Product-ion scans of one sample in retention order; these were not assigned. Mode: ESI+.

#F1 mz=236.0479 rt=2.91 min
peaks = [
    (116.0559,65),
    (134.0627,134),
    (136.0811,61),
    (144.0490,177),
    (162.0586,999),
    (163.0628,70),
    (202.0212,93),
    (210.0470,116),
    (220.0318,92),
    (228.0576,119)
]

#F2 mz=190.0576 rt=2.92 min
peaks = [
    (89.0434,92),
    (92.0541,90),
    (116.0541,506),
    (117.0594,73),
    (134.0654,287),
    (144.0494,589),
    (145.0519,61),
    (148.0423,158),
    (162.0597,999),
    (163.0611,60)
]

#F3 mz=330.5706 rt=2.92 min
peaks = [
    (162.0590,999),
    (163.0622,86),
    (202.0211,73),
    (210.0479,99),
    (220.0323,105),
    (238.0420,156),
    (254.0358,76),
    (256.0523,118),
    (264.0201,174),
    (282.0312,400)
]

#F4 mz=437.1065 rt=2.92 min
peaks = [
    (162.0585,325),
    (190.0539,64),
    (208.0641,60),
    (230.0452,999),
    (231.0493,112),
    (256.0511,49),
    (264.0207,103),
    (282.0311,183),
    (411.0775,81)
]

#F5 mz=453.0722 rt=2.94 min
peaks = [
    (162.0564,155),
    (202.0190,67),
    (246.0103,164),
    (256.0511,141),
    (264.0205,428),
    (273.0271,125),
    (282.0316,999),
    (283.0329,158),
    (300.0415,157),
    (453.0661,95)
]

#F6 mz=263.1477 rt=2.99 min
peaks = [
    (70.0712,77),
    (103.0589,115),
    (116.0755,228),
    (120.0852,999),
    (121.0891,87),
    (145.0328,87),
    (170.0648,48),
    (177.0592,69)
]

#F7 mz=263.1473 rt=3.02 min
peaks = [
    (72.0867,56),
    (103.0577,108),
    (116.0746,238),
    (120.0850,999),
    (121.0876,64)
]

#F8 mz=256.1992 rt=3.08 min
peaks = [
    (108.0855,79),
    (122.1025,65),
    (137.0625,57),
    (218.1626,53),
    (220.1734,556),
    (225.0597,57),
    (234.9563,233),
    (238.1835,999),
    (239.1834,92),
    (252.9624,94)
]

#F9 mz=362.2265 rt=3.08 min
peaks = [
    (85.0337,716),
    (95.0905,758),
    (109.1055,294),
    (137.1007,811),
    (139.0811,420),
    (144.1075,393),
    (155.1099,307),
    (165.0959,999),
    (183.1080,328),
    (239.1322,910)
]

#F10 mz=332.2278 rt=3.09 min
peaks = [
    (72.0872,107),
    (74.0671,105),
    (86.1019,106),
    (101.0764,150),
    (105.0627,142),
    (128.1113,215),
    (132.0489,647),
    (173.1322,999),
    (244.1105,263),
    (330.1208,349)
]

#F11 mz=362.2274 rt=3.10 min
peaks = [
    (85.0332,461),
    (95.0911,768),
    (109.1061,283),
    (137.1004,598),
    (139.0798,271),
    (144.1072,165),
    (155.1109,347),
    (165.0949,865),
    (183.1058,262),
    (239.1312,999)
]

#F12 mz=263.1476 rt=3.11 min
peaks = [
    (70.0706,79),
    (103.0590,107),
    (116.0750,230),
    (120.0857,999),
    (121.0897,55)
]

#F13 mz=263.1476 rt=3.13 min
peaks = [
    (70.0713,58),
    (91.0573,42),
    (103.0580,130),
    (116.0752,194),
    (120.0852,999),
    (121.0883,87)
]

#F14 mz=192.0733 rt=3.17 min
peaks = [
    (107.0553,48),
    (118.0703,86),
    (128.0536,452),
    (129.0560,84),
    (132.0477,135),
    (135.0477,72),
    (146.0645,999),
    (147.0677,67)
]

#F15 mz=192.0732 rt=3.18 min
peaks = [
    (118.0703,65),
    (128.0538,511),
    (132.0483,148),
    (146.0645,999),
    (147.0688,49)
]

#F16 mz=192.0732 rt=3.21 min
peaks = [
    (118.0694,58),
    (128.0538,488),
    (132.0484,173),
    (146.0644,999),
    (147.0675,67)
]

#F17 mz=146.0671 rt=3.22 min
peaks = [
    (91.0602,143),
    (105.0491,59),
    (117.0623,92),
    (118.0712,60),
    (128.0540,999),
    (129.0532,320),
    (130.0465,57),
    (130.0677,57),
    (132.0494,94),
    (146.0640,300)
]

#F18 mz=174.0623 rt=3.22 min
peaks = [
    (91.0583,75),
    (104.0540,118),
    (118.0705,93),
    (122.0226,60),
    (128.0536,999),
    (129.0518,191),
    (130.0712,98),
    (132.0490,449),
    (133.0511,62),
    (146.0646,776)
]

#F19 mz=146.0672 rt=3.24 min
peaks = [
    (77.0446,45),
    (91.0594,197),
    (105.0484,74),
    (117.0621,105),
    (118.0681,64),
    (128.0540,999),
    (129.0549,337),
    (130.0662,81),
    (132.0489,96),
    (146.0644,345)
]

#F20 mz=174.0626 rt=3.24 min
peaks = [
    (84.9672,59),
    (91.0590,125),
    (104.0549,69),
    (117.0618,65),
    (118.0702,134),
    (128.0536,999),
    (129.0550,178),
    (132.0482,420),
    (146.0639,521),
    (147.0615,56)
]

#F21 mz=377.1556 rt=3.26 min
peaks = [
    (172.0915,164),
    (200.0883,52),
    (216.0797,126),
    (243.0907,999),
    (244.0925,159),
    (359.1391,61)
]

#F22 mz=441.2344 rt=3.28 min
peaks = [
    (120.0854,452),
    (171.0824,113),
    (198.0945,305),
    (228.1066,116),
    (246.1126,159),
    (264.1253,331),
    (311.1774,113),
    (357.1830,999),
    (358.1888,228),
    (405.2083,220)
]

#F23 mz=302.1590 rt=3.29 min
peaks = [
    (114.0573,60),
    (130.0701,111),
    (132.0848,335),
    (142.0683,77),
    (144.0832,58),
    (159.0962,999),
    (160.0963,77),
    (170.0633,124),
    (196.1714,77),
    (231.1222,113)
]

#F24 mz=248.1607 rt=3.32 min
peaks = [
    (84.0857,95),
    (107.0538,125),
    (112.1169,207),
    (113.0749,108),
    (120.0603,94),
    (131.0530,98),
    (155.1218,609),
    (210.0713,109),
    (225.0944,999),
    (226.0977,110)
]

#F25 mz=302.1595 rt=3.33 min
peaks = [
    (86.1009,57),
    (114.0593,82),
    (117.0626,51),
    (125.0765,47),
    (130.0690,156),
    (132.0849,371),
    (144.0866,46),
    (159.0952,999),
    (160.0978,45),
    (170.0633,112)
]

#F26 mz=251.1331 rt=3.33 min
peaks = [
    (84.0853,352),
    (91.0600,185),
    (107.0525,336),
    (112.1162,363),
    (113.0747,204),
    (155.1221,843),
    (156.1265,219),
    (225.0939,999),
    (226.0982,795),
    (234.9551,230)
]

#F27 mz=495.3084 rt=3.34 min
peaks = [
    (112.1167,275),
    (129.1431,174),
    (155.1222,377),
    (225.0938,311),
    (350.1772,178),
    (421.2138,375),
    (452.2564,310),
    (466.2717,999),
    (467.2744,328),
    (478.2720,445)
]

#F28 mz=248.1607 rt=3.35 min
peaks = [
    (84.0856,96),
    (91.0592,119),
    (112.1169,219),
    (113.0758,104),
    (120.0616,91),
    (131.0535,135),
    (155.1219,657),
    (210.0709,156),
    (225.0942,999),
    (226.0977,156)
]

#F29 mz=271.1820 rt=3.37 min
peaks = [
    (84.0859,258),
    (107.0537,999),
    (112.1170,387),
    (113.0734,128),
    (135.0473,158),
    (150.0718,582),
    (155.1219,501),
    (163.0788,195),
    (165.0946,229),
    (191.0738,381)
]

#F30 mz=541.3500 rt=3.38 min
peaks = [
    (129.1422,239),
    (191.0733,999),
    (192.0783,154),
    (248.1307,140),
    (319.2063,114),
    (362.2451,120),
    (377.2561,450),
    (378.2576,111),
    (395.4866,107),
    (451.4920,113)
]

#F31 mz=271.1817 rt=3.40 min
peaks = [
    (84.0863,173),
    (107.0537,999),
    (112.1160,394),
    (135.0480,135),
    (150.0716,396),
    (155.1203,403),
    (163.0794,242),
    (165.0954,176),
    (191.0736,318),
    (223.0310,179)
]

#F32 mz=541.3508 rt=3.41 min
peaks = [
    (112.1173,206),
    (129.1425,280),
    (191.0743,999),
    (241.0422,219),
    (248.1311,234),
    (295.1711,182),
    (360.2288,175),
    (377.2562,548),
    (395.4851,240),
    (451.4892,236)
]

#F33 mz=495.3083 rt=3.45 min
peaks = [
    (112.1162,315),
    (155.1215,619),
    (225.0946,359),
    (229.2061,312),
    (265.0883,843),
    (421.2140,414),
    (466.2723,856),
    (467.2755,274),
    (478.2711,402),
    (493.2830,999)
]

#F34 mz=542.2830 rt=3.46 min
peaks = [
    (187.1468,468),
    (191.0735,532),
    (218.1055,414),
    (265.1591,999),
    (279.1362,439),
    (279.1730,741),
    (295.1679,905),
    (313.1799,697),
    (331.1889,441),
    (458.2298,603)
]

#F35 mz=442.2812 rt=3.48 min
peaks = [
    (72.0867,46),
    (107.0538,113),
    (205.1372,182),
    (206.1212,999),
    (207.1245,139),
    (220.1367,73),
    (276.2102,125),
    (277.1947,160),
    (294.2208,109),
    (425.2463,86)
]

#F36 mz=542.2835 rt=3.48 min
peaks = [
    (187.1476,592),
    (191.0735,387),
    (218.1061,619),
    (265.1579,999),
    (279.1380,466),
    (279.1737,886),
    (295.1680,956),
    (313.1787,926),
    (331.1884,560),
    (458.2313,609)
]

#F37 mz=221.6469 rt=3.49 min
peaks = [
    (107.0541,999),
    (108.0575,64),
    (121.0697,49),
    (134.0652,46),
    (144.0485,56),
    (162.0592,250),
    (206.1216,277)
]

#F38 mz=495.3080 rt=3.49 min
peaks = [
    (112.1165,283),
    (155.1229,553),
    (225.0928,303),
    (265.0894,594),
    (421.2106,425),
    (452.2595,425),
    (466.2707,999),
    (467.2758,521),
    (478.2771,465),
    (493.2774,829)
]

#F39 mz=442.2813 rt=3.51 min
peaks = [
    (72.0867,53),
    (107.0538,126),
    (205.1371,181),
    (206.1211,999),
    (207.1243,143),
    (220.1365,73),
    (276.2097,111),
    (277.1945,151),
    (294.2209,102),
    (425.2459,81)
]

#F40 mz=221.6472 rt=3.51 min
peaks = [
    (72.0856,51),
    (107.0536,999),
    (108.0570,80),
    (116.0543,66),
    (134.0632,98),
    (144.0489,134),
    (148.0427,61),
    (162.0587,972),
    (163.0617,95),
    (206.1210,200)
]

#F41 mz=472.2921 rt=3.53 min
peaks = [
    (137.0643,230),
    (205.1368,187),
    (206.1209,950),
    (207.1244,156),
    (235.1478,175),
    (236.1317,999),
    (277.1943,155),
    (306.2202,164),
    (307.2051,162),
    (455.2553,190)
]

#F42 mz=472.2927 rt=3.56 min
peaks = [
    (137.0636,240),
    (205.1368,131),
    (206.1208,952),
    (235.1476,199),
    (236.1312,999),
    (237.1344,145),
    (277.1947,147),
    (306.2203,134),
    (307.2050,161),
    (455.2564,178)
]

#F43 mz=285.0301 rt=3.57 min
peaks = [
    (92.0545,544),
    (93.0574,44),
    (108.0490,956),
    (110.0649,140),
    (120.0594,49),
    (130.0206,120),
    (156.0158,999),
    (157.0151,60),
    (158.0102,45),
    (234.0480,47)
]

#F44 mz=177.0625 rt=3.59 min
peaks = [
    (78.0525,144),
    (89.0431,999),
    (90.0479,86),
    (91.0587,60),
    (106.0465,209),
    (117.0372,851),
    (134.0405,392),
    (145.0324,659),
    (149.0634,448),
    (174.9865,74)
]

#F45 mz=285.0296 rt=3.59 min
peaks = [
    (92.0543,639),
    (108.0491,921),
    (109.0542,40),
    (110.0674,51),
    (120.0608,76),
    (130.0221,113),
    (145.0309,79),
    (156.0153,999),
    (158.0102,45),
    (177.0583,111)
]

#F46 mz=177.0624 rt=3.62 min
peaks = [
    (78.0522,137),
    (89.0438,999),
    (106.0456,151),
    (117.0379,519),
    (118.0413,84),
    (134.0404,356),
    (145.0332,407),
    (149.0634,276),
    (174.9791,94),
    (177.0585,149)
]

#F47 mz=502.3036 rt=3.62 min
peaks = [
    (137.0640,192),
    (235.1470,161),
    (236.1312,999),
    (237.1341,156),
    (250.1470,55),
    (253.1596,77),
    (306.2207,150),
    (307.2047,175),
    (324.2309,124),
    (485.2656,103)
]

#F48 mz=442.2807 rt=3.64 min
peaks = [
    (107.0531,122),
    (147.0482,744),
    (148.0519,114),
    (204.1049,274),
    (206.1207,999),
    (207.1254,142),
    (277.1936,243),
    (294.2206,260),
    (425.2457,122),
    (440.2571,106)
]

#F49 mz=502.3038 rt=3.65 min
peaks = [
    (72.0871,73),
    (137.0630,139),
    (235.1474,140),
    (236.1306,999),
    (237.1344,233),
    (250.1489,116),
    (306.2201,81),
    (307.2057,217),
    (324.2294,115),
    (485.2671,75)
]

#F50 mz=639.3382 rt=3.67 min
peaks = [
    (116.0755,351),
    (263.1421,999),
    (265.1572,361),
    (279.1360,328),
    (293.1537,303),
    (295.1675,761),
    (313.1789,573),
    (323.1629,517),
    (331.1890,485),
    (341.1736,338)
]

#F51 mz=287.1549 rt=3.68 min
peaks = [
    (92.0562,87),
    (108.0491,331),
    (156.0157,262),
    (159.0954,92),
    (215.1281,999)
]

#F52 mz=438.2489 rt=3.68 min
peaks = [
    (147.0483,999),
    (148.0512,84),
    (201.0590,83),
    (204.1059,584),
    (205.1103,72),
    (206.1213,189),
    (221.1323,84),
    (275.1783,202),
    (292.2050,373),
    (323.0968,90)
]

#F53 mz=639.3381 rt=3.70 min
peaks = [
    (116.0749,332),
    (263.1419,999),
    (265.1572,364),
    (279.1366,332),
    (293.1525,301),
    (295.1681,626),
    (313.1779,570),
    (323.1624,473),
    (331.1882,446),
    (341.1730,342)
]

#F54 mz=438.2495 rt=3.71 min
peaks = [
    (119.0518,104),
    (147.0484,999),
    (204.1053,735),
    (206.1201,213),
    (275.1778,148),
    (291.0680,125),
    (292.2044,376),
    (348.1259,284),
    (419.1976,101),
    (436.2235,217)
]

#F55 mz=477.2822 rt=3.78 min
peaks = [
    (86.1014,80),
    (116.0756,364),
    (120.0847,448),
    (126.0262,66),
    (142.1267,72),
    (187.1478,999),
    (188.1492,152),
    (215.1432,275),
    (263.1414,289),
    (264.1469,65)
]

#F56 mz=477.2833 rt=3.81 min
peaks = [
    (86.1006,92),
    (116.0749,291),
    (120.0848,554),
    (121.0876,61),
    (142.1258,60),
    (187.1482,999),
    (188.1515,155),
    (215.1432,243),
    (263.1417,263),
    (407.2278,67)
]

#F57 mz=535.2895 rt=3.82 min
peaks = [
    (116.0749,263),
    (120.0854,354),
    (130.0915,116),
    (132.0701,438),
    (225.1642,210),
    (245.1528,999),
    (263.1437,545),
    (264.1449,142),
    (273.1469,439),
    (533.2667,240)
]

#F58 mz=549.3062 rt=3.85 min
peaks = [
    (86.1013,123),
    (100.0792,170),
    (116.0755,274),
    (120.0851,258),
    (146.0852,999),
    (239.1790,200),
    (259.1676,611),
    (263.1415,456),
    (264.1446,140),
    (287.1619,364)
]

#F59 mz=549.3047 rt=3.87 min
peaks = [
    (100.0807,141),
    (116.0754,291),
    (120.0857,211),
    (146.0853,999),
    (239.1769,154),
    (259.1680,976),
    (260.1724,180),
    (263.1415,488),
    (287.1630,486),
    (288.1672,91)
]

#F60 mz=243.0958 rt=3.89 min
peaks = [
    (118.0711,70),
    (130.0687,99),
    (145.0806,184),
    (170.0750,241),
    (172.0908,999),
    (173.0948,73),
    (198.0699,800),
    (199.0711,90),
    (200.0857,92),
    (216.0806,621)
]

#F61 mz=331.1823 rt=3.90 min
peaks = [
    (241.1942,100),
    (259.1128,73),
    (259.1553,999),
    (259.2063,60),
    (260.1579,70),
    (269.1955,159),
    (273.1716,55),
    (287.2062,62),
    (311.1217,62)
]

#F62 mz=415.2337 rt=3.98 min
peaks = [
    (72.0865,122),
    (107.0534,282),
    (137.0638,805),
    (138.0672,114),
    (179.0738,123),
    (220.1370,999),
    (221.1387,186),
    (237.1627,623),
    (250.1473,890),
    (267.1731,657)
]

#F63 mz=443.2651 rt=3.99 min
peaks = [
    (107.0542,263),
    (120.0853,44),
    (130.1272,235),
    (180.0499,46),
    (206.1211,999),
    (207.1253,136),
    (277.1969,133),
    (278.1787,283),
    (295.2044,400),
    (296.2089,91)
]

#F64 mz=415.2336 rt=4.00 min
peaks = [
    (107.0541,366),
    (137.0640,792),
    (149.0633,134),
    (179.0740,143),
    (220.1366,999),
    (221.1387,198),
    (237.1632,550),
    (250.1468,782),
    (251.1493,156),
    (267.1736,551)
]

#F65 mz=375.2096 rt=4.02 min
peaks = [
    (110.0738,60),
    (303.1810,999),
    (304.1868,55)
]

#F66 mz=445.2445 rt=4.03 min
peaks = [
    (72.0869,51),
    (137.0639,598),
    (138.0672,59),
    (179.0744,120),
    (250.1468,999),
    (251.1498,154),
    (267.1732,673),
    (268.1758,130)
]

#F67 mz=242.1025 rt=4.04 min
peaks = [
    (94.0468,75),
    (122.0411,185),
    (137.0636,999),
    (138.0676,98),
    (160.9942,179),
    (179.0051,304),
    (187.0798,72),
    (197.0157,361),
    (215.0243,214),
    (229.0892,102)
]

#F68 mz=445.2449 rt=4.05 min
peaks = [
    (72.0867,70),
    (137.0640,776),
    (138.0673,70),
    (179.0742,150),
    (250.1472,999),
    (251.1504,176),
    (267.1734,693),
    (268.1763,108)
]

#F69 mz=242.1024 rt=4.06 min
peaks = [
    (122.0413,203),
    (137.0637,999),
    (138.0681,137),
    (150.0714,77),
    (160.9950,228),
    (179.0054,369),
    (197.0159,423),
    (211.0780,86),
    (215.0261,245),
    (229.0894,101)
]

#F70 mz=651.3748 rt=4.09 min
peaks = [
    (264.1259,639),
    (282.1356,405),
    (311.1777,542),
    (339.1732,438),
    (341.1891,737),
    (359.1988,999),
    (369.1830,519),
    (377.2097,434),
    (387.1935,704),
    (482.2669,414)
]

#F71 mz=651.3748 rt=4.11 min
peaks = [
    (264.1258,757),
    (282.1378,448),
    (311.1779,551),
    (339.1714,438),
    (341.1881,748),
    (359.1992,999),
    (369.1840,472),
    (377.2089,395),
    (387.1931,695),
    (482.2681,360)
]

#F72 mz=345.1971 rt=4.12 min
peaks = [
    (273.1700,999),
    (274.1747,125)
]

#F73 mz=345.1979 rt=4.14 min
peaks = [
    (273.1699,999),
    (274.1739,115)
]

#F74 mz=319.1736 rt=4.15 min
peaks = [
    (132.0852,92),
    (134.0654,278),
    (135.0718,113),
    (148.0799,999),
    (149.0855,160),
    (166.0904,798),
    (167.0939,126),
    (176.0752,201),
    (177.0793,95),
    (194.0853,890)
]

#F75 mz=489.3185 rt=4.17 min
peaks = [
    (86.1014,281),
    (116.0747,177),
    (120.0856,374),
    (121.0894,86),
    (175.1209,75),
    (229.1582,295),
    (233.1685,999),
    (234.1724,161),
    (261.1633,418),
    (487.3494,175)
]

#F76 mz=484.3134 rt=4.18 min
peaks = [
    (86.1025,462),
    (110.0753,507),
    (120.0856,570),
    (156.0813,999),
    (233.1698,828),
    (261.1656,472),
    (420.2869,565),
    (438.2971,648),
    (439.2886,313),
    (466.2952,810)
]

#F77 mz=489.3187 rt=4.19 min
peaks = [
    (86.1015,303),
    (116.0750,361),
    (120.0845,514),
    (229.1580,223),
    (230.1613,75),
    (233.1687,999),
    (234.1693,141),
    (261.1631,372),
    (446.8672,67),
    (487.3507,137)
]

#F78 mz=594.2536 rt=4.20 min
peaks = [
    (126.0268,275),
    (208.0686,149),
    (317.2296,125),
    (335.2391,882),
    (336.2413,221),
    (353.2514,178),
    (460.2544,620),
    (461.2526,203),
    (478.2635,999),
    (479.2667,306)
]

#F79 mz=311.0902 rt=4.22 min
peaks = [
    (92.0547,187),
    (108.0485,291),
    (154.0650,137),
    (155.0732,125),
    (156.0151,384),
    (156.0807,999),
    (173.0640,72),
    (218.0274,92),
    (230.0843,68),
    (245.1060,121)
]

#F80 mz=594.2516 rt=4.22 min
peaks = [
    (126.0255,197),
    (208.0665,278),
    (227.1449,248),
    (335.2385,979),
    (336.2437,283),
    (353.2501,369),
    (460.2519,702),
    (461.2558,305),
    (478.2639,999),
    (479.2650,331)
]

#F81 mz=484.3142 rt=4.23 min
peaks = [
    (110.0749,124),
    (138.0968,131),
    (156.0811,177),
    (168.0687,198),
    (182.0837,110),
    (345.1457,309),
    (349.1410,306),
    (438.2932,138),
    (481.2332,999),
    (482.2339,538)
]

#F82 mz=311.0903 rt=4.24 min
peaks = [
    (92.0546,217),
    (108.0487,393),
    (154.0652,117),
    (155.0735,72),
    (156.0153,364),
    (156.0808,999),
    (173.0621,81),
    (218.0265,62),
    (230.0828,53),
    (245.1067,115)
]

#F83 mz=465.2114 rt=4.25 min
peaks = [
    (107.0898,84),
    (110.0753,489),
    (120.0843,83),
    (150.0632,67),
    (156.0815,999),
    (343.1667,73),
    (344.1777,231),
    (391.2338,360),
    (450.1823,108),
    (463.2511,316)
]

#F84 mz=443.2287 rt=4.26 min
peaks = [
    (117.0385,73),
    (137.0632,59),
    (145.0336,293),
    (146.0363,95),
    (149.0629,63),
    (177.0582,999),
    (178.0625,102),
    (250.1469,120),
    (267.1727,253),
    (295.1217,46)
]

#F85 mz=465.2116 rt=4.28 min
peaks = [
    (86.1029,60),
    (110.0763,518),
    (156.0808,999),
    (180.1051,78),
    (344.1740,83),
    (391.2330,130),
    (422.3050,80),
    (448.1590,53),
    (463.1848,506),
    (463.2554,191)
]

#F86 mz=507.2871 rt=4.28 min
peaks = [
    (119.0917,122),
    (126.0266,321),
    (144.1044,159),
    (175.1522,277),
    (203.1474,213),
    (221.1556,463),
    (381.2784,185),
    (382.2616,999),
    (383.2654,314),
    (435.2606,278)
]

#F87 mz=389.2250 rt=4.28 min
peaks = [
    (317.1963,999),
    (318.1990,156),
    (387.2116,46)
]

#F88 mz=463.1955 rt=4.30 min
peaks = [
    (110.0759,999),
    (120.0847,482),
    (156.0810,939),
    (159.0959,412),
    (177.0593,475),
    (184.0184,447),
    (187.1512,661),
    (199.0398,510),
    (391.2276,507),
    (448.1611,865)
]

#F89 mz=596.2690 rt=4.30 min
peaks = [
    (126.0262,150),
    (208.0671,129),
    (227.1467,129),
    (319.2447,130),
    (337.2550,477),
    (338.2592,117),
    (462.2690,999),
    (463.2731,327),
    (464.2674,81),
    (480.2786,95)
]

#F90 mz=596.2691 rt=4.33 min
peaks = [
    (126.0262,173),
    (208.0671,133),
    (213.1686,76),
    (227.1462,146),
    (319.2449,164),
    (337.2549,494),
    (338.2590,140),
    (462.2691,999),
    (463.2714,307),
    (464.2704,82)
]

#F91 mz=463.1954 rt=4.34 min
peaks = [
    (110.0747,837),
    (120.0846,414),
    (135.1214,550),
    (156.0790,999),
    (157.1036,365),
    (337.2572,361),
    (357.1154,683),
    (448.1602,343),
    (449.1565,339),
    (461.2511,678)
]

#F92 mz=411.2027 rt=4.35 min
peaks = [
    (119.0541,45),
    (123.0496,53),
    (145.0328,322),
    (147.0484,470),
    (149.0644,58),
    (177.0585,999),
    (178.0618,104),
    (235.1464,75),
    (249.1520,45),
    (265.1588,54)
]

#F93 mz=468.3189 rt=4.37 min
peaks = [
    (86.1018,101),
    (110.0760,540),
    (156.0809,999),
    (157.0830,112),
    (157.1355,93),
    (244.1690,73),
    (245.1320,54),
    (422.3053,135),
    (423.3093,65),
    (465.2001,115)
]

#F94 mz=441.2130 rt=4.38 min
peaks = [
    (145.0324,288),
    (149.0638,44),
    (177.0587,999),
    (178.0622,104),
    (265.1573,88)
]

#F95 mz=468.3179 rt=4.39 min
peaks = [
    (86.1021,59),
    (110.0762,534),
    (156.0815,999),
    (157.0833,97),
    (157.1377,69),
    (422.3027,198),
    (423.3081,76),
    (465.1895,93),
    (466.2007,67),
    (466.2841,85)
]

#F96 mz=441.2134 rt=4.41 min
peaks = [
    (117.0377,43),
    (145.0326,330),
    (146.0364,42),
    (177.0584,999),
    (178.0620,109),
    (265.1574,73)
]

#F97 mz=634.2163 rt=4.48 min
peaks = [
    (534.2200,73),
    (536.2366,999),
    (537.2394,318),
    (538.2350,75),
    (554.2458,117)
]

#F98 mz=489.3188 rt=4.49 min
peaks = [
    (86.1017,352),
    (116.0753,271),
    (120.0850,699),
    (229.1576,180),
    (233.1673,999),
    (234.1714,218),
    (261.1625,447),
    (262.1679,64),
    (349.1693,44),
    (367.1816,52)
]

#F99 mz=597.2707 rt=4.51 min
peaks = [
    (337.2552,566),
    (343.1676,246),
    (344.1732,849),
    (345.1785,734),
    (346.1780,220),
    (462.2695,999),
    (463.2719,278),
    (469.2549,222),
    (470.2647,278),
    (594.3351,402)
]

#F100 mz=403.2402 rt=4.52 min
peaks = [
    (331.2115,999),
    (332.2143,211)
]

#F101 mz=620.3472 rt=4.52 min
peaks = [
    (148.0081,396),
    (206.1210,999),
    (277.1932,684),
    (454.2729,685),
    (455.2687,307),
    (472.2816,689),
    (484.2526,355),
    (502.2640,356),
    (520.2707,406),
    (620.3403,284)
]

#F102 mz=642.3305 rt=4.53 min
peaks = [
    (86.1027,61),
    (120.0849,94),
    (159.0968,74),
    (345.1458,127),
    (449.2044,60),
    (523.2528,70),
    (524.2443,102),
    (542.2525,999),
    (543.2517,282),
    (544.2487,135)
]

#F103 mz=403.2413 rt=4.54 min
peaks = [
    (331.2115,999),
    (332.2144,164)
]

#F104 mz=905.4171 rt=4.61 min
peaks = [
    (177.0586,148),
    (325.1097,314),
    (351.0903,227),
    (439.1918,166),
    (591.2789,142),
    (618.2410,151),
    (901.3723,270),
    (902.3754,297),
    (903.3750,999)
]

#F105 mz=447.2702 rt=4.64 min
peaks = [
    (136.0654,51),
    (137.0616,64),
    (145.0352,51),
    (271.2101,49),
    (351.1925,62),
    (369.1941,78),
    (375.2378,999),
    (376.2398,134),
    (445.2233,72),
    (445.2568,54)
]

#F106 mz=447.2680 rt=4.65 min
peaks = [
    (124.0800,45),
    (135.1204,48),
    (137.0630,63),
    (271.2092,61),
    (351.1823,47),
    (369.1942,52),
    (375.2382,999),
    (376.2426,234)
]

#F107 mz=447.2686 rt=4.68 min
peaks = [
    (110.0751,116),
    (134.0316,79),
    (156.0816,87),
    (167.0733,64),
    (291.1991,84),
    (369.1989,138),
    (375.2363,999),
    (376.2416,236),
    (389.2596,64),
    (445.2615,94)
]

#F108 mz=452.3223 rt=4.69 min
peaks = [
    (107.0899,313),
    (110.0755,813),
    (142.9432,304),
    (156.0800,999),
    (173.1375,240),
    (283.2074,196),
    (351.1854,214),
    (369.1975,289),
    (397.3081,181),
    (406.3073,931)
]

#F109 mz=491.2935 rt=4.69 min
peaks = [
    (233.1734,85),
    (247.0891,115),
    (349.1669,120),
    (351.1848,359),
    (369.1969,391),
    (370.1972,88),
    (413.3269,77),
    (419.2617,999),
    (420.2635,219),
    (489.3023,92)
]

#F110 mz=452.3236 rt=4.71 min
peaks = [
    (110.0753,956),
    (145.0324,502),
    (145.1092,442),
    (147.0499,264),
    (147.1227,255),
    (156.0806,949),
    (157.1042,262),
    (177.0591,521),
    (406.3106,999),
    (415.3186,252)
]

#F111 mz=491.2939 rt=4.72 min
peaks = [
    (247.0918,67),
    (351.1858,196),
    (367.1325,128),
    (368.1465,73),
    (369.1972,166),
    (387.2077,74),
    (419.2643,999),
    (420.2686,172),
    (447.2424,51),
    (489.3079,55)
]

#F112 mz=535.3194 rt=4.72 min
peaks = [
    (85.0342,101),
    (121.1044,111),
    (126.0271,296),
    (147.1223,107),
    (148.0073,151),
    (249.1881,405),
    (409.3059,228),
    (410.2924,999),
    (411.2935,212),
    (462.2731,163)
]

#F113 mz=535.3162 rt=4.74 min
peaks = [
    (126.0257,443),
    (148.0085,480),
    (249.1877,545),
    (409.3073,192),
    (410.2935,999),
    (411.2966,249),
    (413.2685,216),
    (462.2714,233),
    (463.2809,251),
    (484.2475,328)
]

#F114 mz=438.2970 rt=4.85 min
peaks = [
    (85.0327,498),
    (123.0481,999),
    (137.0657,115),
    (144.1039,213),
    (149.0632,90),
    (163.0787,82),
    (249.1883,255),
    (277.1834,840),
    (278.1826,288),
    (379.2171,234)
]

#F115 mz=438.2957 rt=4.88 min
peaks = [
    (85.0334,549),
    (123.0486,999),
    (124.0526,87),
    (131.0747,102),
    (144.1060,282),
    (163.0776,117),
    (249.1895,349),
    (277.1824,978),
    (278.1889,224),
    (379.2139,219)
]

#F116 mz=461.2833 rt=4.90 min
peaks = [
    (389.2532,999),
    (390.2574,200)
]

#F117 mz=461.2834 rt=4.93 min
peaks = [
    (389.2532,999),
    (390.2561,215)
]

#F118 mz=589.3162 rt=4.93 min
peaks = [
    (346.1931,82),
    (348.2088,217),
    (392.1996,124),
    (406.2135,160),
    (421.2380,196),
    (447.2190,83),
    (464.2202,999),
    (465.2263,888),
    (466.2332,486),
    (467.2403,93)
]

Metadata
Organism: Mus musculus
Acquired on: impact
Sample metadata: material: feces; method: LC-MS C18 positive ESI, maXis Impact; time: day 0 post-infection; treatment: Trypanosoma cruzi infection (CL+Luc); health: Chagas disease (infected); infection phase: pre; extract: 50% methanol; latitude and longitude as deposited: 32.84 N, 117.26 W
MassIVE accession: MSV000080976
